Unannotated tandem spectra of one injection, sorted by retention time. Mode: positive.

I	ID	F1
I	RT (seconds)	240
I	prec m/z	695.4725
59.0668/8
184.0698/3
219.1747/72
580.5386/100
580.5742/2
637.4150/5
678.4393/5
678.4646/24

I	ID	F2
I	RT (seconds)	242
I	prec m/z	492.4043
100.1158/6
101.1080/3
102.1292/100
251.0390/7
307.1111/35
363.1726/34
391.2788/15
399.0588/4
411.1042/7
419.2328/15
475.2906/26
492.4094/50

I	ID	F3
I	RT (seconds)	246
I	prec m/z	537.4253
59.0630/81
88.1164/15
147.0612/33
281.0442/40
281.0613/28
282.0497/92
326.9641/10
337.1990/80
400.0412/44
416.0489/22
477.3368/60
520.1437/100

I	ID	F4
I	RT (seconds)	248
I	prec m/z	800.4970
59.0686/4
184.0736/27
782.5358/37
782.5759/69
800.4986/100

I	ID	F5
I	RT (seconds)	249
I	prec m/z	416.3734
57.0747/1
88.1163/15
129.0564/3
199.0745/5
259.1910/3
321.2879/4
371.3185/5
399.2466/18
399.3318/25
416.3717/100

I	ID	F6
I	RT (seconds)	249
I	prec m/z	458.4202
88.1142/100
132.1362/6
329.1642/20
358.9748/5

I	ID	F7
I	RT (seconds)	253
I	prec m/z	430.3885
88.1143/1
102.1300/1
114.0895/1
116.1041/2
118.1286/1
156.1401/5
174.1485/13
297.2795/14
342.0279/1
353.3001/1
413.3624/4
430.3920/100

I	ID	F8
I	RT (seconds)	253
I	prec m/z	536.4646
281.0479/35
341.0197/6
415.0465/3
503.1301/11
519.2285/4
536.4673/100

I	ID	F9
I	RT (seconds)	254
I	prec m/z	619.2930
117.0092/4
559.1823/5
589.2911/23
619.2986/100

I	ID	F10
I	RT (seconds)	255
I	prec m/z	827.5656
184.0730/100
304.0271/20
436.3538/65
437.3492/41
664.3724/40
767.2905/21
767.4790/79
797.4879/11
809.5501/33
809.5963/55

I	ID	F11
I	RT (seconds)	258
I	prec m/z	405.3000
57.0736/11
71.0898/16
85.1039/8
149.0219/71
194.9272/8
208.0297/5
222.8878/10
238.9211/7
256.9752/5
261.1468/11
282.0537/20
282.9068/21
293.1886/12
300.9767/15
344.9701/17
360.9919/6
387.3275/8
405.2959/100

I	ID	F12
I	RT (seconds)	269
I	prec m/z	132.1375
58.0674/12
73.0420/7
86.0986/70
90.0922/9
100.1076/10
114.1314/3
115.0828/9
115.1358/2
132.1404/100

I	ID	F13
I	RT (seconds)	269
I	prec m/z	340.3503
59.0593/19
88.1149/6
323.3333/100

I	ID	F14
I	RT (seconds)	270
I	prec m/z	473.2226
147.0208/11
147.1164/3
165.0329/4
210.9939/3
229.0014/5
305.0341/5
361.0979/8
417.1601/100
473.2209/38

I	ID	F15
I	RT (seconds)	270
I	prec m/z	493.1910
131.0844/3
147.1099/1
147.1211/2
159.0804/3
223.0531/17
241.0638/2
305.0389/1
335.1878/12
493.1922/100

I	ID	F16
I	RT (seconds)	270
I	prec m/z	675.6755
184.0730/100
185.0678/19
185.0799/19
186.0784/14

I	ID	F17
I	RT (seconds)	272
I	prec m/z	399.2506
59.0661/4
101.0980/17
199.0740/22
256.9629/18
294.9597/19
299.1583/20
299.1697/7
338.9579/10
338.9699/49
399.2558/100

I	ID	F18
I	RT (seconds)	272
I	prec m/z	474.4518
147.0194/7
147.1180/3
148.0239/3
148.1206/3
165.0319/4
210.9937/3
229.0037/3
305.0347/3
306.0374/2
361.0927/3
362.1008/9
362.1976/2
417.1616/21
418.1641/100

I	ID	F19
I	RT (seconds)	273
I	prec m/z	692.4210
88.1154/4
605.3110/8
605.3220/23
692.4296/100

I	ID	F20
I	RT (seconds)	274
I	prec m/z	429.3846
109.1017/60
165.0878/93
165.0949/81
180.9993/19
393.3618/100
411.3859/29

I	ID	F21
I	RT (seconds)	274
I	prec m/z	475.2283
57.0749/6
147.0184/9
148.0241/9
165.0342/15
167.0374/5
215.1447/13
225.0629/4
417.1495/25
418.1385/5
418.1634/23
418.1906/12
419.1614/100
419.1844/11

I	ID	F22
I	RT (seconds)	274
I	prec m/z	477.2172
57.0726/3
147.0203/3
159.0795/3
187.1126/3
197.1264/4
213.1562/3
213.1655/5
215.1437/14
223.0508/18
243.1757/4
271.2029/21
277.1354/2
279.1142/34
305.0327/15
335.1775/51
361.0994/40
417.1577/100
477.2214/5

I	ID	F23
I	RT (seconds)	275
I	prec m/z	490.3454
100.1132/2
249.0689/9
305.1262/23
360.0467/7
361.1895/100
417.2567/21
473.3167/94
473.3386/5
490.3388/3

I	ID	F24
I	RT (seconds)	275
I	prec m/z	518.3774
102.0950/5
305.1383/38
361.1877/31
417.1548/78
417.1711/100
518.3718/74

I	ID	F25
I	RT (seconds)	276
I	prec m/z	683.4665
223.0495/3
280.1238/2
336.1759/3
454.1276/5
455.1265/3
509.1903/3
510.1900/16
511.1888/15
566.2478/4
567.2575/18
621.3171/5
622.3159/18
623.3181/100
624.3171/2
624.4289/2

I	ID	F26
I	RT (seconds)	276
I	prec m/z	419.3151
57.0751/24
71.0896/48
85.1044/43
127.1467/33
149.0243/100
167.0362/3
275.1449/13
275.1695/30
293.1756/34

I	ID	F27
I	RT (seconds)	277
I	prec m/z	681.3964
223.0501/4
271.2053/4
279.1145/4
335.1765/6
453.1233/8
509.1855/31
565.2477/23
621.3099/100
622.3113/3

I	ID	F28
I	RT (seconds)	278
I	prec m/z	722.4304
102.1288/18
433.1575/2
509.1892/7
565.2493/5
621.3108/95
722.4260/100

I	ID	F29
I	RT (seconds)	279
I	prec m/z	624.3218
223.0534/3
224.0537/2
271.2060/2
272.2069/2
280.1150/2
281.1194/2
336.1819/3
337.1878/2
338.1881/2
454.1219/2
455.1273/3
456.1310/4
510.1912/4
511.1910/14
512.1948/18
567.2623/6
568.2546/13
624.3194/100

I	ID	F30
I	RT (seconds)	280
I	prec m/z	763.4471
143.1182/19
143.1537/100
565.2438/3
621.3132/9
643.2727/10
643.3102/7
703.3003/56
719.2720/3
721.3167/3
722.2541/3
728.1453/3
763.4543/42

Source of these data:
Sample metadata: method: positive ion mode; run type: pooled QC
Data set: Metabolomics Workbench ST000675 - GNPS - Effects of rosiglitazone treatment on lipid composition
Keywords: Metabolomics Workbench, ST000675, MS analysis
